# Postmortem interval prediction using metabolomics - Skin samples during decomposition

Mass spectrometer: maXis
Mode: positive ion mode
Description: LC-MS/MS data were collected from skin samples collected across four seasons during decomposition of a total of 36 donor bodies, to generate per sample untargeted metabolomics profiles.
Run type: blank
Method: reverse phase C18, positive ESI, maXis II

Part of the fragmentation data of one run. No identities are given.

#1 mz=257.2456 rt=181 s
<pre>
	103.0774 2249
	105.0266 4458
	163.0858 2637
	175.0544 1008
	185.0811 1395
	203.1095 1589
	205.0561 1744
	235.0791 1589
	238.1970 1666
	238.2282 2094
	241.0982 1473
	247.0912 1047
	257.2472 10000
</pre>

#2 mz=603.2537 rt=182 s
<pre>
	227.9149 797
	233.0520 1116
	243.1032 1686
	247.0904 1116
	259.9363 752
	261.1084 2939
	262.0892 1093
	263.1231 1799
	267.1607 1594
	269.1267 1389
	285.0901 1161
	289.1133 1185
	291.1083 1344
	337.0873 1321
	338.1075 1731
	346.0448 911
	351.1790 911
	357.2048 1161
	357.2275 1412
	365.1284 10000
	366.0849 1025
	366.1311 3418
	367.1335 775
	408.0441 980
	409.0475 2825
	433.1340 889
	469.2841 1161
	489.3045 775
</pre>

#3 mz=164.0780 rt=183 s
<pre>
	83.0834 1565
	95.0852 1509
	101.1017 1369
	104.9811 1453
	105.0331 10000
	107.0461 1899
	107.0654 3715
	108.0751 1677
	139.9751 1257
	141.0314 1481
	147.0904 1425
	164.0791 6232
</pre>

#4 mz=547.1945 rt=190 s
<pre>
	133.9752 147
	203.0711 103
	219.0938 111
	233.0823 1172
	234.0792 236
	235.0731 165
	307.1571 103
	311.1829 116
	337.1028 10000
	337.1819 169
	338.0210 109
	338.1093 2261
	339.1086 439
	339.2187 147
	365.1196 138
</pre>

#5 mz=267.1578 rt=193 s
<pre>
	85.0884 5414
	163.0215 4165
	163.0872 1146
	166.0858 7396
	174.9943 2707
	215.0752 5000
	234.0700 3646
	247.0585 4789
	249.1338 5102
	261.0598 3125
	265.2407 10000
</pre>

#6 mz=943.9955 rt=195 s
<pre>
	282.7737 601
	289.1078 692
	319.9321 820
	332.0964 346
	337.0643 547
	354.9076 656
	371.9620 601
	374.0689 1020
	389.0595 765
	475.2014 710
	525.9556 1111
	553.0564 729
	587.0936 528
	597.3580 565
	622.3030 947
	663.3478 729
	668.0359 747
	673.1089 892
	685.2477 419
	787.0735 583
	790.9040 528
	901.9596 710
	938.6901 419
	943.9919 10000
</pre>

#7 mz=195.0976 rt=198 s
<pre>
	85.1031 10000
	97.9699 9033
	105.0319 9681
	135.0418 4033
	141.0521 6291
	190.9945 6615
</pre>

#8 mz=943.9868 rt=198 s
<pre>
	218.9826 1110
	367.1264 561
	371.0537 598
	433.4944 1000
	447.0404 512
	454.8859 683
	471.1130 403
	478.9153 561
	519.0800 354
	603.9310 390
	610.9916 500
	677.9700 512
	707.2180 512
	713.2478 415
	724.2698 512
	791.9893 671
	943.9893 10000
</pre>

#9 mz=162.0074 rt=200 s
<pre>
	105.0077 2098
	105.0332 10000
	106.0315 1321
	122.0163 1295
</pre>

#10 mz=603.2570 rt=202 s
<pre>
	160.9900 390
	212.9025 575
	261.0400 521
	261.1125 4329
	262.1122 1117
	287.1216 499
	289.1579 369
	291.0414 336
	291.1100 521
	291.9597 347
	311.1689 542
	321.1962 499
	337.1054 944
	338.1198 1670
	365.1100 3708
	365.1418 10000
	366.0638 770
	366.1434 2517
	370.9753 380
	388.0465 499
	397.0659 466
	408.0579 1030
	409.0525 336
	443.1993 336
	517.0898 499
	571.0444 401
	576.7826 390
	601.0782 477
</pre>

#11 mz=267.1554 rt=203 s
<pre>
	149.1198 2637
	154.0805 1008
	197.0531 2015
	215.0134 1628
	233.1409 465
	248.2367 1550
	249.0924 1976
	249.1529 2559
	251.0883 1008
	251.1241 1356
	255.0592 1202
	265.2485 1202
	267.1550 10000
</pre>

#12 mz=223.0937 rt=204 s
<pre>
	95.0874 893
	157.1002 784
	163.0934 1220
	205.0772 1002
	223.0907 10000
</pre>

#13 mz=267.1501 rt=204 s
<pre>
	107.0819 8816
	163.1289 8648
	191.0747 10000
	205.2016 10000
	208.1711 6271
	215.1324 8985
	239.2568 2034
	251.1202 8137
	251.9525 1864
	258.9828 4576
	261.1122 7794
	265.1680 2204
</pre>

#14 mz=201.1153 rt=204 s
<pre>
	105.0351 8668
	109.1025 9334
	126.1252 10000
	169.9790 9834
	177.9446 5333
</pre>

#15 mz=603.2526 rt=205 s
<pre>
	160.9872 426
	231.0708 437
	233.0738 557
	234.0625 459
	245.0643 590
	255.0564 710
	258.1079 426
	259.0996 503
	260.1007 503
	261.0599 579
	261.1118 1476
	293.8502 514
	337.1029 1027
	337.1919 885
	338.1045 437
	355.1986 404
	363.1806 448
	365.1368 10000
	366.0702 568
	366.1170 1530
	366.9403 470
	367.1487 1246
	371.0759 536
	400.0643 437
	407.0425 503
	409.0600 1169
	419.1397 677
	475.1512 612
</pre>

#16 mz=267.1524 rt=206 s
<pre>
	103.0581 1543
	121.1028 1086
	161.0803 1315
	169.0588 2343
	178.9693 1458
	182.9734 972
	215.1374 571
	221.1150 943
	235.8806 314
	249.2291 1028
	251.1936 1143
	265.1046 1428
	267.1544 10000
</pre>

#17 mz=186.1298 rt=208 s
<pre>
	85.0484 987
	98.9893 1544
	99.0613 1619
	126.9474 1266
	127.0921 1012
	128.0972 2100
	133.1060 1012
	139.1082 1315
	163.1145 7642
	164.1147 3417
	168.0186 1417
	169.0167 658
	181.0773 1189
	181.0947 1291
	181.1281 3898
	186.1297 10000
</pre>

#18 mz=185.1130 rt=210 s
<pre>
	125.0656 709
	126.0919 683
	127.0913 536
	139.0835 683
	144.9878 549
	161.0959 1245
	163.0800 629
	163.1157 4954
	164.1190 977
	179.0215 468
	181.0901 923
	181.1273 723
	185.1118 10000
</pre>

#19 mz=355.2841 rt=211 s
<pre>
	194.0045 8843
	279.2008 7681
	303.1863 7974
	314.0694 10000
	349.1915 5796
	349.7765 1885
	353.0621 6524
</pre>

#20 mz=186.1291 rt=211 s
<pre>
	87.0304 1477
	121.1046 337
	127.0930 1477
	135.0802 440
	145.1095 1399
	163.0771 1088
	163.1153 10000
	163.9304 1606
	164.1060 699
	169.1246 984
	171.0258 751
	181.0978 1191
	181.1283 1606
</pre>

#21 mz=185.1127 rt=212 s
<pre>
	84.9653 1094
	89.0401 3282
	99.0656 2709
	109.0535 2398
	113.0867 2241
	142.9659 3230
	144.1345 3177
	145.1021 2657
	157.0871 2605
	161.1096 3282
	163.0350 4011
	163.0767 4743
	163.0968 6097
	163.1145 10000
	163.1646 573
	181.0341 3907
	181.0536 3595
	181.0821 1824
	181.1284 4843
	182.1288 3075
</pre>

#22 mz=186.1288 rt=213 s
<pre>
	95.0707 3231
	97.0305 2847
	105.0286 1692
	123.1154 2424
	145.0095 1385
	145.1001 961
	153.0524 1385
	163.1167 5229
	164.1113 2231
	165.0821 2193
	165.1179 1962
	181.1251 2655
	186.1303 10000
</pre>

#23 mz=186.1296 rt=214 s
<pre>
	88.0564 558
	89.0428 5152
	99.0334 2877
	125.0933 2189
	135.0846 3133
	142.1203 2446
	145.0981 4248
	163.0948 7725
	163.1158 10000
	164.1166 2361
	170.0602 2790
	181.1161 2017
	181.1373 2576
	181.9348 1546
	183.1351 2061
</pre>

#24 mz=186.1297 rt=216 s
<pre>
	121.1040 1442
	124.1109 1667
	125.0986 1506
	128.0873 929
	141.0965 2307
	145.1030 1122
	163.0160 1314
	163.1133 10000
	164.1011 1539
	180.0092 1987
	181.0365 737
	181.1249 4391
	186.1265 5352
</pre>

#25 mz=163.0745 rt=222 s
<pre>
	105.0337 2502
	163.0746 10000
</pre>

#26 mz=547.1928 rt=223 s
<pre>
	233.0757 1142
	234.0834 277
	336.9832 133
	337.0180 363
	337.1035 10000
	338.1087 2166
	339.1078 423
</pre>

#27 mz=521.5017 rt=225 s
<pre>
	149.0530 1694
	168.9836 1116
	234.0773 1859
	247.0826 2148
	247.9098 1570
	280.0846 1777
	290.9340 3389
	293.9151 1570
	311.2344 2273
	321.9447 1736
	337.1020 10000
	338.9291 1240
	339.1178 6035
	340.2233 1447
	365.1299 3635
	377.4648 2148
	393.0221 1364
	395.1635 1240
	410.0493 1447
	451.9027 1653
	454.9539 1984
	465.1191 1818
	479.2176 2190
	480.1996 2852
	480.9767 2356
	485.0122 2107
	498.5011 2438
	507.5153 1859
</pre>

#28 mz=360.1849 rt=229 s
<pre>
	91.0355 1381
	104.9924 1190
	105.0222 2238
	163.0753 10000
	164.0815 1738
	164.1557 738
	257.0353 1047
	297.0554 2000
	337.1849 905
	342.0823 1000
	343.1551 524
</pre>

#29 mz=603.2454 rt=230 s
<pre>
	218.0836 585
	249.1341 506
	261.1071 4871
	262.1183 1327
	263.0990 574
	267.0602 562
	289.1351 461
	305.0033 529
	325.2119 562
	337.0562 754
	337.1015 1372
	338.1887 619
	341.1849 675
	365.0456 562
	365.1338 10000
	366.0441 450
	366.1348 2993
	367.0930 461
	367.1443 1125
	371.0973 506
	373.2268 776
	407.0666 450
	408.0717 461
	408.9984 1057
	409.0503 518
	455.0328 495
	563.1661 472
	584.3399 540
</pre>

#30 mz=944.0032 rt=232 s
<pre>
	227.1619 420
	258.9716 351
	297.0348 644
	321.1992 410
	328.9426 322
	337.1008 332
	337.1873 381
	376.0628 371
	399.0912 332
	404.9058 176
	422.9676 390
	424.4753 361
	437.0404 322
	484.2095 527
	525.2272 322
	536.9648 312
	567.2230 332
	580.0391 400
	629.1996 449
	633.4163 205
	654.0860 312
	659.1566 263
	663.3656 254
	678.9882 371
	721.8748 215
	733.3642 273
	901.9976 712
	943.9903 10000
</pre>

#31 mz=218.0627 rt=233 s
<pre>
	88.0749 731
	105.0331 10000
	106.0418 1404
	107.0183 827
	160.9905 2212
	171.0352 1077
	178.9930 884
	183.0491 1000
	195.0499 1731
	197.0034 1019
	200.1402 1597
	203.1117 846
	209.0406 942
	215.0039 2000
	215.0230 1615
	216.0093 1654
</pre>

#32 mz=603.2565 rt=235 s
<pre>
	177.1264 693
	233.0803 693
	260.9749 490
	261.0711 480
	261.1131 2986
	262.0715 512
	262.1070 565
	267.0550 522
	337.1114 1259
	337.1982 373
	338.0894 245
	339.1920 618
	357.2244 256
	364.9127 437
	365.1378 10000
	365.1960 298
	366.1481 1151
	366.7700 331
	367.0900 245
	367.1454 650
	368.1741 373
	393.2500 395
	395.0731 448
	410.0435 384
	417.1232 363
	570.2184 416
	572.9500 512
	580.5259 373
</pre>

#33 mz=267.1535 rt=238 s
<pre>
	111.1205 6350
	136.0328 6985
	179.1574 5555
	217.0841 5399
	233.0766 7939
	239.9776 4920
	243.0797 9680
	250.0568 6190
	260.9666 5555
	265.2439 10000
</pre>

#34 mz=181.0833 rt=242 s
<pre>
	93.0657 1639
	141.9622 1353
	159.9705 3647
	177.9848 2747
	181.0821 10000
</pre>

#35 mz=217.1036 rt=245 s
<pre>
	97.1107 1168
	105.0337 5913
	140.9973 1719
	182.1674 1753
	186.0916 1959
	189.0846 1787
	196.9813 1272
	197.0138 3298
	198.0223 1959
	215.0195 3127
	217.1065 10000
</pre>

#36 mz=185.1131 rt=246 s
<pre>
	94.0674 1647
	99.0106 1617
	113.0525 853
	132.9644 1265
	163.0584 1030
	163.0855 2235
	163.1159 4028
	185.1123 10000
</pre>

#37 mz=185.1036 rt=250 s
<pre>
	105.0269 4616
	124.0895 7253
	127.0933 5716
	163.1142 10000
	180.9867 4507
</pre>

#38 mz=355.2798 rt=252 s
<pre>
	105.0315 1840
	163.0744 536
	205.0485 2031
	325.2120 1801
	351.7273 651
	355.2789 10000
</pre>

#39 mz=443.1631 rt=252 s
<pre>
	232.9315 517
	233.0790 10000
	234.0553 1256
	234.0857 443
	235.9015 295
	245.1705 502
	262.9439 591
	293.0746 709
	333.9579 975
	378.9887 709
	389.1530 812
	399.0787 236
	407.1655 694
	441.2360 916
	441.3010 369
	441.3752 635
</pre>

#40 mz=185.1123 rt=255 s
<pre>
	114.9554 7695
	140.0752 10000
	145.1065 3384
	164.1093 5540
	167.1156 5999
	168.1011 8001
	170.0506 8461
	178.9833 5230
</pre>

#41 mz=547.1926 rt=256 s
<pre>
	233.0474 185
	233.0771 1545
	234.0769 221
	235.0549 137
	247.9334 108
	321.9515 154
	337.1059 10000
	338.1088 2155
	339.0793 144
	339.1226 210
	340.1230 108
	340.2504 102
	350.2471 135
	367.1654 108
	453.9697 137
</pre>

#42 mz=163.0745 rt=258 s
<pre>
	105.0180 1193
	105.0329 3887
	163.0730 10000
</pre>

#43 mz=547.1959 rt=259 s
<pre>
	177.1139 110
	233.0750 1036
	234.0755 190
	237.1069 101
	335.1214 102
	337.1036 10000
	338.1050 1620
	339.0844 140
	339.1046 162
	358.0927 123
</pre>

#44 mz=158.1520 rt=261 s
<pre>
	111.0820 858
	158.1523 10000
</pre>

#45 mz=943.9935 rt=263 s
<pre>
	179.0894 7660
	226.9517 7813
	261.1213 7500
	283.8436 5627
	301.0514 8907
	337.2126 5937
	340.9880 7187
	345.0898 7347
	371.1326 8127
	373.0895 5157
	380.2504 6250
	404.2592 3437
	426.0298 7033
	440.9999 5783
	528.1851 7813
	592.2949 5000
	608.9396 4220
	611.0225 5157
	631.3828 6093
	635.3359 4220
	643.9420 4687
	645.0656 10000
	657.3105 5313
	661.3436 7347
	733.0526 5470
	883.1697 5313
	921.8342 5783
	928.7071 4063
</pre>

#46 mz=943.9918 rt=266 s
<pre>
	131.0691 832
	322.1572 316
	337.0654 582
	337.1025 882
	457.8248 715
	508.1334 616
	523.1228 932
	573.4058 665
	623.3171 616
	631.0176 499
	648.1080 516
	649.2209 399
	660.2939 981
	663.3804 383
	677.9673 632
	734.9847 499
	737.2911 599
	745.8751 349
	767.9951 533
	769.9728 533
	830.5188 516
	922.0294 732
	943.9960 10000
</pre>

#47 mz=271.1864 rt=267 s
<pre>
	105.0218 1127
	158.1064 479
	161.9967 634
	174.1035 732
	211.2068 634
	221.0605 479
	223.1697 465
	226.1538 352
	229.2174 704
	230.2093 916
	237.0978 690
	271.1850 10000
</pre>

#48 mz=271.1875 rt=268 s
<pre>
	105.0352 1315
	160.9876 1675
	164.0757 1057
	178.0188 335
	221.2334 361
	224.9366 1598
	255.1616 1700
	271.1915 10000
</pre>

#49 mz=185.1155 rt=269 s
<pre>
	121.0934 1162
	122.1055 1060
	169.0690 667
	185.1133 10000
</pre>

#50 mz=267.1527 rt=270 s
<pre>
	100.9934 1927
	133.0974 1145
	155.0692 2262
	155.1095 1453
	166.1110 1229
	209.1193 978
	211.1014 1033
	215.0235 1956
	232.1625 726
	239.9676 1145
	249.9944 838
	251.2010 1899
	265.1425 1537
	267.1557 10000
</pre>

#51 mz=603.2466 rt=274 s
<pre>
	129.1295 770
	160.9882 574
	178.9957 784
	209.0932 938
	233.0627 756
	255.0517 658
	256.0173 532
	261.1149 5728
	289.0941 826
	291.1561 574
	305.0436 756
	337.0883 714
	337.2198 714
	339.2140 911
	347.7283 518
	357.2266 770
	365.0889 1610
	365.1285 10000
	366.0821 869
	366.1464 1107
	408.0345 784
	409.0487 574
	410.0324 532
	415.8039 686
	533.4116 616
	585.0341 798
	593.4222 616
	601.1078 560
</pre>
